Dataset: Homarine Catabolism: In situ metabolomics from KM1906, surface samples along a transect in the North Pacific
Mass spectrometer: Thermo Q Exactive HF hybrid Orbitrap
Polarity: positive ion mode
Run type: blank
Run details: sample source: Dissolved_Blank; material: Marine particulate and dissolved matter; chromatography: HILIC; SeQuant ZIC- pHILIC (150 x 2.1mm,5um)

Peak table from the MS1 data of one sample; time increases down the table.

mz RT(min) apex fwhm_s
135.044 9.13 4.0e4 18
107.049 9.13 3.9e4 19
136.076 9.13 3.0e4 19
227.289 9.13 2.3e4 70
114.055 9.13 2.3e4 4
105.034 9.13 2.0e4 105
286.117 9.13 1.9e4 7
140.903 9.13 1.6e4 14
262.165 9.13 1.6e4 8
121.975 9.13 1.6e4 14
262.144 9.13 1.5e4 10
90.055 9.13 1.5e4 30
112.040 9.14 5.3e4 17
60.058 9.14 4.6e4 45
373.095 9.14 4.2e4 16
458.846 9.14 2.5e4 25
222.112 9.14 2.0e4 32
96.922 9.14 1.8e4 15
213.094 9.14 1.7e4 7
154.086 9.14 1.7e4 32
211.108 9.16 2.3e4 26
145.097 9.16 2.1e4 56
113.060 9.16 1.9e4 51
176.070 9.16 1.9e4 15
332.185 9.16 1.6e4 11
120.081 9.16 1.6e4 32
183.102 9.16 1.6e4 24
117.139 9.16 1.5e4 18
76.103 9.17 7.3e4 15
117.074 9.17 4.1e4 18
124.112 9.17 2.5e4 29
201.092 9.17 2.3e4 14
418.153 9.17 2.3e4 18
243.055 9.17 1.9e4 11
289.176 9.17 1.9e4 18
194.997 9.17 1.7e4 50
340.348 9.17 1.6e4 33
356.279 9.17 1.6e4 8
89.060 9.17 1.6e4 42
416.373 9.17 1.5e4 20
128.071 9.17 1.5e4 30
274.932 9.17 1.5e4 21
182.081 9.19 4.1e4 19
120.096 9.19 3.3e4 17
340.268 9.19 3.1e4 14
117.102 9.19 2.2e4 168
234.134 9.19 2.0e4 21
414.839 9.19 1.9e4 26
152.057 9.19 1.9e4 18
190.050 9.20 6.2e4 24
124.039 9.20 3.6e4 19
194.045 9.20 2.8e4 14
73.085 9.20 2.0e4 111
227.293 9.20 1.8e4 16
136.112 9.20 1.7e4 29
84.081 9.20 1.6e4 21
343.154 9.22 2.0e4 81
288.290 9.22 2.0e4 39
196.080 9.22 1.9e4 6
129.102 9.22 1.7e4 13
150.091 9.22 1.6e4 19
324.217 9.22 1.6e4 9
226.107 9.23 3.3e4 45
167.078 9.23 2.3e4 20
398.994 9.23 2.1e4 25
97.051 9.23 1.6e4 15
416.216 9.23 1.6e4 16
292.035 9.25 9.5e4 21
204.098 9.25 3.2e4 16
336.862 9.25 2.6e4 13
158.081 9.25 1.9e4 29
268.249 9.26 1.9e4 9
140.082 9.26 1.8e4 10
71.050 9.26 1.5e4 23
276.895 9.28 3.1e4 23
479.864 9.30 1.7e4 7
170.154 9.31 1.8e4 41
114.066 9.31 1.7e4 26
105.070 9.31 1.7e4 21
102.067 9.31 1.6e4 36
68.050 9.31 1.6e4 20
115.050 9.33 2.8e4 20
90.055 9.33 2.3e4 37
143.081 9.34 5.5e4 20
244.118 9.34 4.3e4 129
101.079 9.34 2.3e4 14
152.128 9.34 1.5e4 14
314.147 9.36 2.0e4 54
313.176 9.36 1.8e4 7
164.971 9.36 1.7e4 23
421.172 9.37 1.9e4 18
134.081 9.37 1.5e4 23
105.068 9.39 1.9e4 51
232.060 9.39 1.6e4 7
144.066 9.40 2.1e4 19
116.127 9.42 1.6e4 44
392.960 9.42 1.6e4 23
209.013 9.42 1.6e4 30
199.127 9.42 1.5e4 8
256.059 9.45 2.3e4 63
137.082 9.45 1.6e4 18
209.154 9.45 1.5e4 17
438.379 9.45 1.5e4 7
154.059 9.48 1.6e4 6
75.094 9.50 2.0e4 118
118.089 9.51 1.8e4 11
130.123 9.51 1.8e4 16
318.939 9.51 1.8e4 26
202.922 9.51 1.5e4 12
156.150 9.53 1.5e4 9
141.983 9.56 1.6e4 9
220.925 9.56 1.5e4 5
315.920 9.58 1.6e4 12
73.077 9.59 5.7e4 225
60.058 9.59 5.0e4 9
126.053 9.59 2.9e4 71
213.094 9.59 2.2e4 37
180.982 9.59 2.0e4 18
188.948 9.61 2.0e4 86
211.096 9.61 1.8e4 41
188.027 9.62 1.9e4 36
151.062 9.65 7.3e4 15
111.017 9.65 1.6e4 9
209.013 9.65 1.6e4 22
250.051 9.67 6.5e4 138
193.050 9.67 1.8e4 12
332.186 9.67 1.5e4 25
213.036 9.69 6.0e4 18
144.927 9.69 5.0e4 91
430.024 9.69 2.2e4 49
356.279 9.69 1.8e4 18
222.950 9.69 1.8e4 81
203.053 9.69 1.6e4 18
159.065 9.69 1.5e4 27
166.053 9.70 3.6e4 18
184.035 9.70 3.4e4 13
148.034 9.70 3.4e4 140
166.975 9.70 2.3e4 30
192.057 9.70 2.2e4 15
247.049 9.70 2.0e4 9
102.055 9.70 1.7e4 19
162.053 9.70 1.7e4 12
73.040 9.70 1.6e4 20
188.035 9.70 1.6e4 13
291.068 9.70 1.5e4 12
477.868 9.72 2.0e4 32
256.165 9.72 1.9e4 56
417.847 9.72 1.5e4 11
139.988 9.73 4.2e4 134
235.913 9.73 1.8e4 73
96.033 9.73 1.8e4 42
92.071 9.73 1.7e4 42
253.028 9.73 1.6e4 14
353.906 9.73 1.5e4 29
103.131 9.75 1.6e4 7
135.047 9.77 7.2e4 7
162.112 9.77 4.2e4 18
123.117 9.77 3.3e4 35
210.930 9.77 1.7e4 47
289.176 9.77 1.7e4 21
183.102 9.77 1.6e4 16
343.154 9.77 1.6e4 9
208.934 9.78 3.7e4 171
109.065 9.78 1.6e4 41
153.077 9.78 1.6e4 9
155.118 9.78 1.6e4 39
164.971 9.78 1.6e4 14
152.045 9.80 7.4e4 16
187.144 9.80 3.9e4 19
304.899 9.80 1.8e4 19
185.165 9.80 1.7e4 16
354.939 9.80 1.6e4 12
162.984 9.83 2.5e4 81
124.100 9.83 1.6e4 20
135.047 9.86 7.9e4 9
182.045 9.87 3.0e4 18
486.020 9.87 1.6e4 8
680.480 9.87 1.5e4 23
196.060 9.89 3.2e4 15
230.916 9.89 2.6e4 106
150.128 9.89 1.9e4 14
122.060 9.89 1.8e4 22
422.869 9.89 1.7e4 10
129.066 9.89 1.6e4 17
96.045 9.91 7.9e4 23
97.040 9.91 7.3e4 22
120.056 9.91 7.2e4 8
96.056 9.91 6.5e4 10
85.051 9.91 5.7e4 12
107.061 9.91 4.0e4 10
69.045 9.91 3.6e4 15
66.035 9.91 2.5e4 39
84.081 9.91 2.4e4 23
70.041 9.91 2.4e4 17
106.065 9.91 2.3e4 15
120.081 9.91 2.1e4 24
73.040 9.91 2.0e4 21
136.062 9.91 1.9e4 33
135.067 9.91 1.6e4 11
182.027 9.91 1.5e4 10
